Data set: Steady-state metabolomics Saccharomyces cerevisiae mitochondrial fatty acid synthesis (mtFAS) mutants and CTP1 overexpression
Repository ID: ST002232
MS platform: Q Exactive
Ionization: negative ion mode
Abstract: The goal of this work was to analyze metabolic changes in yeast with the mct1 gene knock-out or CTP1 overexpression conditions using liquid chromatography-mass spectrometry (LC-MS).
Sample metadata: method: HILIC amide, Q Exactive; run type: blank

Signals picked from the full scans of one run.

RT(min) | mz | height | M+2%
1.08 | 78.959 | 1.3e6 | -
1.08 | 96.970 | 1.2e6 | -
1.08 | 115.921 | 3.3e6 | -
1.08 | 98.025 | 3.1e6 | -
1.08 | 117.929 | 2.0e6 | -
1.08 | 99.926 | 1.3e6 | -
1.08 | 94.981 | 1.1e6 | -
1.09 | 234.820 | 4.2e6 | -
1.09 | 135.895 | 4.2e6 | 32
1.09 | 216.854 | 2.1e6 | -
1.09 | 132.901 | 2.0e6 | -
1.09 | 165.935 | 1.7e6 | -
1.09 | 294.831 | 1.5e6 | -
1.09 | 158.939 | 1.4e6 | -
1.09 | 236.817 | 1.4e6 | -
1.09 | 82.030 | 2.9e6 | -
1.09 | 283.264 | 2.5e6 | -
1.09 | 217.003 | 1.8e6 | -
1.09 | 90.010 | 6.5e6 | -
1.11 | 82.041 | 4.3e6 | -
1.13 | 106.045 | 3.1e6 | -
1.13 | 128.013 | 1.3e6 | -
1.13 | 121.041 | 6.7e6 | -
1.13 | 120.021 | 6.5e6 | -
1.13 | 182.047 | 5.8e6 | -
1.13 | 110.036 | 5.4e6 | -
1.13 | 159.031 | 5.4e6 | -
1.13 | 81.046 | 5.2e6 | -
1.13 | 117.021 | 5.1e6 | -
1.13 | 135.057 | 5.0e6 | -
1.13 | 107.038 | 5.0e6 | -
1.13 | 141.021 | 4.8e6 | -
1.13 | 131.045 | 4.7e6 | -
1.13 | 130.046 | 4.3e6 | -
1.13 | 117.046 | 3.9e6 | -
1.13 | 97.041 | 3.3e6 | -
1.13 | 121.028 | 3.1e6 | -
1.13 | 144.044 | 3.1e6 | -
1.13 | 144.021 | 3.1e6 | -
1.13 | 129.034 | 2.7e6 | -
1.13 | 119.037 | 2.3e6 | -
1.13 | 145.016 | 2.3e6 | -
1.13 | 94.030 | 2.2e6 | -
1.13 | 102.010 | 2.1e6 | -
1.13 | 103.031 | 2.0e6 | -
1.13 | 120.061 | 2.0e6 | -
1.13 | 167.036 | 1.9e6 | -
1.13 | 140.026 | 1.8e6 | -
1.13 | 103.018 | 1.8e6 | -
1.13 | 171.031 | 1.7e6 | -
1.13 | 130.029 | 1.6e6 | -
1.13 | 92.014 | 1.6e6 | -
1.13 | 114.010 | 1.6e6 | -
1.13 | 108.040 | 1.5e6 | -
1.13 | 156.032 | 1.5e6 | -
1.13 | 186.086 | 1.5e6 | -
1.13 | 133.016 | 1.4e6 | -
1.13 | 174.042 | 1.4e6 | -
1.13 | 145.041 | 1.4e6 | -
1.13 | 194.047 | 1.2e6 | -
1.13 | 168.032 | 1.1e6 | -
1.13 | 92.029 | 1.1e6 | -
1.13 | 137.047 | 1.1e6 | -
1.13 | 226.093 | 1.1e6 | -
1.15 | 255.233 | 2.4e6 | -
1.15 | 82.041 | 5.3e6 | -
1.16 | 81.046 | 4.8e6 | -
1.16 | 124.056 | 1.3e6 | -
1.17 | 158.047 | 7.0e6 | -
1.17 | 159.031 | 6.9e6 | -
1.17 | 141.021 | 6.8e6 | -
1.17 | 170.047 | 6.3e6 | -
1.17 | 223.074 | 6.2e6 | -
1.17 | 117.021 | 6.2e6 | -
1.17 | 201.078 | 6.2e6 | -
1.17 | 181.052 | 5.7e6 | -
1.17 | 158.036 | 5.3e6 | -
1.17 | 174.067 | 5.1e6 | -
1.17 | 200.058 | 4.9e6 | -
1.17 | 104.026 | 4.8e6 | -
1.17 | 199.063 | 4.8e6 | -
1.17 | 108.021 | 4.7e6 | -
1.17 | 205.073 | 4.7e6 | -
1.17 | 144.044 | 4.2e6 | -
1.17 | 132.021 | 3.9e6 | -
1.17 | 170.073 | 3.9e6 | -
1.17 | 243.100 | 3.9e6 | -
1.17 | 118.005 | 3.5e6 | -
1.17 | 144.021 | 3.4e6 | -
1.17 | 176.083 | 3.4e6 | -
1.17 | 129.034 | 3.0e6 | -
1.17 | 146.047 | 3.0e6 | -
1.17 | 154.041 | 2.9e6 | -
1.17 | 124.015 | 2.8e6 | -
1.17 | 119.045 | 2.8e6 | -
1.17 | 102.010 | 2.8e6 | -
1.17 | 164.083 | 2.7e6 | -
1.17 | 197.058 | 2.6e6 | -
1.17 | 167.036 | 2.6e6 | -
1.17 | 267.100 | 2.5e6 | -
1.17 | 119.037 | 2.4e6 | -
1.17 | 140.026 | 2.3e6 | -
1.17 | 77.014 | 2.3e6 | -
1.17 | 198.042 | 2.3e6 | -
1.17 | 209.058 | 2.2e6 | -
1.17 | 185.071 | 2.1e6 | -
1.17 | 156.032 | 2.1e6 | -
1.17 | 103.018 | 2.1e6 | -
1.17 | 190.062 | 2.0e6 | -
1.17 | 133.016 | 2.0e6 | -
1.17 | 168.032 | 1.9e6 | -
1.17 | 221.058 | 1.8e6 | -
1.17 | 239.069 | 1.8e6 | -
1.17 | 148.071 | 1.7e6 | -
1.17 | 226.085 | 1.7e6 | -
1.17 | 211.063 | 1.6e6 | -
1.17 | 149.055 | 1.6e6 | -
1.17 | 97.005 | 1.6e6 | -
1.17 | 197.047 | 1.5e6 | -
1.17 | 279.100 | 1.5e6 | -
1.17 | 128.013 | 1.5e6 | -
1.17 | 224.058 | 1.5e6 | -
1.17 | 186.086 | 1.4e6 | -
1.17 | 110.073 | 1.1e6 | -
1.17 | 224.094 | 6.0e6 | -
1.17 | 158.073 | 5.9e6 | -
1.17 | 251.105 | 5.5e6 | -
1.17 | 195.068 | 5.4e6 | 26
1.17 | 197.083 | 5.2e6 | -
1.17 | 185.047 | 5.0e6 | -
1.17 | 255.100 | 4.9e6 | -
1.17 | 222.078 | 4.4e6 | -
1.17 | 172.052 | 4.4e6 | -
1.17 | 226.073 | 4.3e6 | -
1.17 | 264.100 | 4.3e6 | -
1.17 | 240.089 | 4.2e6 | -
1.17 | 249.089 | 3.9e6 | -
1.17 | 278.116 | 3.7e6 | -
1.17 | 238.085 | 3.6e6 | -
1.17 | 203.094 | 3.5e6 | -
1.17 | 213.078 | 3.5e6 | -
1.17 | 212.058 | 3.5e6 | -
1.17 | 242.105 | 3.4e6 | -
1.17 | 235.074 | 3.2e6 | -
1.17 | 240.100 | 3.0e6 | -
1.17 | 276.100 | 3.0e6 | -
1.17 | 250.085 | 2.9e6 | -
1.17 | 253.084 | 2.8e6 | -
1.17 | 236.094 | 2.8e6 | -
1.17 | 305.127 | 2.5e6 | -
1.17 | 194.047 | 2.2e6 | -
1.17 | 254.116 | 2.2e6 | -
1.17 | 317.126 | 2.1e6 | -
1.17 | 262.084 | 2.1e6 | -
1.17 | 199.082 | 2.0e6 | -
1.17 | 279.111 | 2.0e6 | -
1.17 | 290.116 | 2.0e6 | -
1.17 | 293.127 | 2.0e6 | -
1.17 | 220.063 | 2.0e6 | -
1.17 | 232.084 | 1.9e6 | -
1.17 | 209.083 | 1.9e6 | -
1.17 | 303.111 | 1.9e6 | -
1.17 | 280.095 | 1.9e6 | -
1.17 | 281.115 | 1.9e6 | -
1.17 | 238.110 | 1.9e6 | -
1.17 | 238.073 | 1.7e6 | -
1.17 | 296.126 | 1.6e6 | -
1.17 | 234.078 | 1.5e6 | -
1.17 | 211.099 | 1.4e6 | -
1.17 | 120.044 | 1.4e6 | -
1.17 | 202.062 | 1.4e6 | -
1.17 | 320.126 | 1.3e6 | -
1.17 | 201.097 | 1.3e6 | -
1.17 | 289.095 | 1.2e6 | -
1.17 | 158.060 | 1.2e6 | -
1.17 | 270.099 | 1.2e6 | -
1.17 | 258.099 | 1.2e6 | -
1.17 | 227.094 | 1.1e6 | -
1.17 | 293.116 | 1.1e6 | -
1.19 | 148.063 | 3.0e6 | -
1.19 | 180.032 | 2.5e6 | -
1.19 | 135.945 | 2.5e6 | -
1.19 | 173.066 | 2.2e6 | -
1.19 | 128.026 | 1.7e6 | -
1.19 | 214.093 | 1.6e6 | -
1.19 | 118.045 | 1.2e6 | -
1.19 | 154.029 | 1.2e6 | -
1.20 | 134.895 | 5.2e6 | -
1.22 | 110.036 | 4.8e6 | -
1.22 | 106.037 | 3.6e6 | -
1.22 | 106.037 | 1.9e6 | -
1.23 | 156.032 | 2.0e6 | -
1.24 | 118.005 | 3.4e6 | -
1.24 | 145.016 | 2.8e6 | -
1.24 | 102.010 | 2.4e6 | -
1.24 | 103.031 | 1.8e6 | -
1.24 | 142.016 | 1.5e6 | -
1.24 | 184.026 | 1.2e6 | -
1.24 | 80.002 | 1.2e6 | -
1.24 | 172.027 | 1.1e6 | -
1.24 | 141.021 | 5.5e6 | -
1.24 | 82.030 | 5.3e6 | -
1.24 | 121.028 | 3.5e6 | -
1.24 | 124.015 | 2.7e6 | -
1.24 | 130.029 | 2.3e6 | -
1.24 | 114.010 | 2.1e6 | -
1.24 | 140.026 | 1.9e6 | -
1.24 | 108.040 | 1.8e6 | -
1.24 | 103.018 | 1.7e6 | -
1.26 | 236.069 | 1.3e6 | -
1.26 | 331.142 | 1.1e6 | -
1.27 | 131.041 | 3.4e6 | -
1.27 | 250.084 | 3.3e6 | -
1.27 | 132.040 | 2.9e6 | -
1.27 | 168.032 | 1.8e6 | -
1.27 | 277.095 | 1.5e6 | -
1.27 | 220.063 | 1.5e6 | -
1.27 | 333.121 | 1.2e6 | -
1.29 | 107.038 | 5.0e6 | -
1.29 | 101.000 | 1.3e6 | -
1.29 | 141.021 | 5.8e6 | -
1.29 | 250.084 | 3.1e6 | -
1.29 | 305.127 | 3.0e6 | -
1.29 | 197.058 | 2.9e6 | -
1.29 | 197.047 | 2.1e6 | -
1.29 | 194.047 | 1.9e6 | -
1.29 | 253.103 | 1.2e6 | -
1.29 | 137.083 | 1.1e6 | -
1.30 | 136.892 | 6.0e6 | -
1.31 | 145.016 | 2.9e6 | -
1.31 | 106.048 | 1.7e6 | -
1.32 | 293.127 | 2.0e6 | -
1.32 | 268.131 | 1.9e6 | -
1.32 | 258.099 | 1.4e6 | -
1.32 | 174.087 | 1.3e6 | -
1.32 | 297.110 | 1.1e6 | -
1.32 | 256.120 | 1.1e6 | -
1.32 | 298.142 | 1.1e6 | -
1.33 | 107.038 | 6.7e6 | -
1.33 | 171.031 | 3.1e6 | -
1.33 | 108.040 | 2.8e6 | -
1.33 | 133.056 | 1.8e6 | -
1.33 | 128.013 | 1.6e6 | -
1.33 | 106.049 | 1.6e6 | -
1.33 | 172.027 | 1.4e6 | -
1.33 | 228.100 | 1.1e6 | -
1.33 | 283.095 | 1.2e6 | -
1.34 | 278.116 | 3.9e6 | -
1.34 | 291.111 | 2.5e6 | -
1.34 | 156.032 | 2.3e6 | -
1.34 | 202.110 | 2.1e6 | -
1.34 | 122.073 | 2.0e6 | -
1.34 | 221.058 | 1.8e6 | -
1.34 | 194.047 | 1.7e6 | -
1.34 | 319.142 | 1.6e6 | -
1.34 | 309.122 | 1.6e6 | -
1.34 | 317.127 | 1.6e6 | -
1.34 | 271.131 | 1.6e6 | -
1.34 | 94.005 | 1.5e6 | -
1.34 | 283.131 | 1.4e6 | -
1.34 | 183.042 | 1.3e6 | -
1.34 | 277.120 | 1.2e6 | -
1.34 | 132.032 | 1.2e6 | -
1.34 | 190.110 | 1.2e6 | -
1.34 | 358.153 | 1.2e6 | -
1.34 | 295.131 | 1.1e6 | -
1.34 | 250.110 | 1.1e6 | -
1.34 | 166.016 | 1.1e6 | -
1.34 | 82.030 | 5.1e6 | -
1.34 | 238.085 | 3.6e6 | -
1.34 | 250.084 | 2.7e6 | -
1.34 | 209.058 | 2.0e6 | -
1.34 | 173.066 | 1.9e6 | -
1.34 | 168.032 | 1.8e6 | -
1.34 | 126.031 | 1.1e6 | -
1.37 | 207.042 | 1.4e6 | -
1.37 | 335.137 | 1.2e6 | -
1.37 | 166.016 | 1.1e6 | -
1.38 | 158.036 | 6.9e6 | -
1.38 | 190.073 | 6.6e6 | -
1.38 | 181.052 | 6.2e6 | -
1.38 | 195.068 | 5.9e6 | -
1.38 | 82.030 | 5.8e6 | -
1.38 | 131.045 | 5.7e6 | -
1.38 | 146.047 | 5.4e6 | -
1.38 | 241.084 | 5.2e6 | -
1.38 | 238.085 | 4.7e6 | -
1.38 | 172.052 | 4.6e6 | -
1.38 | 305.127 | 4.3e6 | -
1.38 | 208.063 | 4.3e6 | -
1.38 | 276.100 | 3.9e6 | -
1.38 | 197.058 | 3.9e6 | -
1.38 | 172.071 | 3.9e6 | -
1.38 | 253.084 | 3.8e6 | -
1.38 | 267.100 | 3.8e6 | -
1.38 | 250.084 | 3.7e6 | -
1.38 | 235.074 | 3.6e6 | -
1.38 | 279.111 | 3.6e6 | -
1.38 | 154.041 | 3.6e6 | -
1.38 | 160.071 | 3.6e6 | -
1.38 | 119.045 | 3.1e6 | -
1.38 | 290.116 | 3.0e6 | -
1.38 | 221.058 | 2.9e6 | -
1.38 | 268.095 | 2.8e6 | -
1.38 | 147.057 | 2.5e6 | -
1.38 | 262.084 | 2.5e6 | -
1.38 | 120.061 | 2.5e6 | -
1.38 | 214.093 | 2.1e6 | -
1.38 | 148.071 | 2.1e6 | -
1.38 | 296.126 | 2.1e6 | -
1.38 | 230.068 | 2.0e6 | -
1.38 | 149.055 | 2.0e6 | -
1.38 | 256.095 | 1.9e6 | -
1.38 | 277.095 | 1.8e6 | -
1.38 | 279.100 | 1.8e6 | -
1.38 | 183.042 | 1.8e6 | -
1.38 | 261.089 | 1.7e6 | -
1.38 | 134.056 | 1.7e6 | -
1.38 | 321.121 | 1.6e6 | -
1.38 | 143.049 | 1.6e6 | -
1.38 | 289.095 | 1.5e6 | -
1.38 | 169.040 | 1.5e6 | -
1.38 | 329.127 | 1.5e6 | -
1.38 | 212.069 | 1.5e6 | -
1.38 | 174.031 | 1.5e6 | -
1.38 | 80.002 | 1.4e6 | -
1.38 | 292.095 | 1.4e6 | -
1.38 | 320.126 | 1.4e6 | -
1.38 | 247.074 | 1.3e6 | -
1.38 | 330.122 | 1.3e6 | -
1.38 | 198.086 | 1.3e6 | -
1.38 | 201.097 | 1.2e6 | -
1.38 | 274.084 | 1.2e6 | -
1.38 | 310.142 | 1.2e6 | -
1.38 | 183.051 | 1.2e6 | -
1.38 | 304.131 | 1.2e6 | -
1.38 | 136.892 | 3.7e6 | -
1.38 | 263.105 | 2.5e6 | -
1.38 | 294.111 | 2.5e6 | -
1.38 | 234.078 | 1.7e6 | -
1.38 | 206.047 | 1.4e6 | -
1.38 | 156.040 | 1.2e6 | -
1.38 | 134.047 | 1.1e6 | -
1.38 | 248.069 | 1.1e6 | -
1.39 | 156.032 | 2.4e6 | -
1.39 | 90.013 | 2.4e6 | -
1.39 | 121.056 | 1.8e6 | -
1.39 | 122.040 | 1.6e6 | -
1.39 | 89.018 | 1.2e6 | -
1.39 | 142.016 | 2.4e6 | -
1.39 | 154.029 | 1.5e6 | -
1.40 | 281.248 | 1.2e6 | -
1.41 | 82.030 | 5.9e6 | -
1.41 | 106.036 | 3.8e6 | -
1.41 | 200.058 | 6.0e6 | -
1.41 | 104.026 | 5.8e6 | -
1.41 | 187.074 | 4.8e6 | -
1.41 | 212.058 | 3.9e6 | -
1.41 | 226.073 | 3.8e6 | -
1.41 | 129.033 | 3.2e6 | -
1.41 | 140.026 | 2.6e6 | -
1.41 | 199.082 | 2.5e6 | -
1.41 | 185.071 | 2.3e6 | -
1.41 | 183.031 | 2.2e6 | -
1.41 | 211.063 | 1.8e6 | -
1.41 | 220.063 | 1.7e6 | -
1.41 | 170.060 | 1.6e6 | -
1.41 | 92.029 | 1.4e6 | -
1.41 | 108.034 | 1.3e6 | -
1.41 | 137.055 | 1.3e6 | -
1.42 | 124.015 | 4.1e6 | -
1.42 | 77.014 | 2.8e6 | -
1.42 | 119.049 | 2.7e6 | -
1.42 | 135.945 | 2.0e6 | -
1.42 | 101.000 | 1.8e6 | -
1.42 | 105.034 | 1.5e6 | -
1.42 | 158.060 | 1.5e6 | -
1.42 | 125.055 | 1.1e6 | -
1.43 | 160.088 | 1.8e6 | -
1.43 | 188.083 | 1.6e6 | -
1.43 | 231.089 | 1.5e6 | -
1.43 | 213.053 | 1.2e6 | -
1.43 | 119.062 | 5.8e6 | -
1.43 | 106.038 | 5.6e6 | -
1.43 | 111.020 | 3.2e6 | -
1.43 | 119.037 | 3.1e6 | -
1.43 | 189.042 | 2.2e6 | -
1.43 | 110.073 | 2.0e6 | -
1.43 | 95.062 | 1.8e6 | -
1.43 | 228.100 | 1.7e6 | -
1.43 | 193.073 | 1.6e6 | -
1.43 | 185.066 | 1.4e6 | -
1.43 | 160.015 | 1.2e6 | -
1.43 | 189.090 | 1.2e6 | -
1.43 | 136.056 | 1.1e6 | -
1.43 | 174.050 | 1.1e6 | -
1.44 | 108.021 | 6.5e6 | -
1.44 | 118.005 | 5.8e6 | -
1.44 | 144.020 | 5.5e6 | -
1.44 | 144.044 | 5.2e6 | -
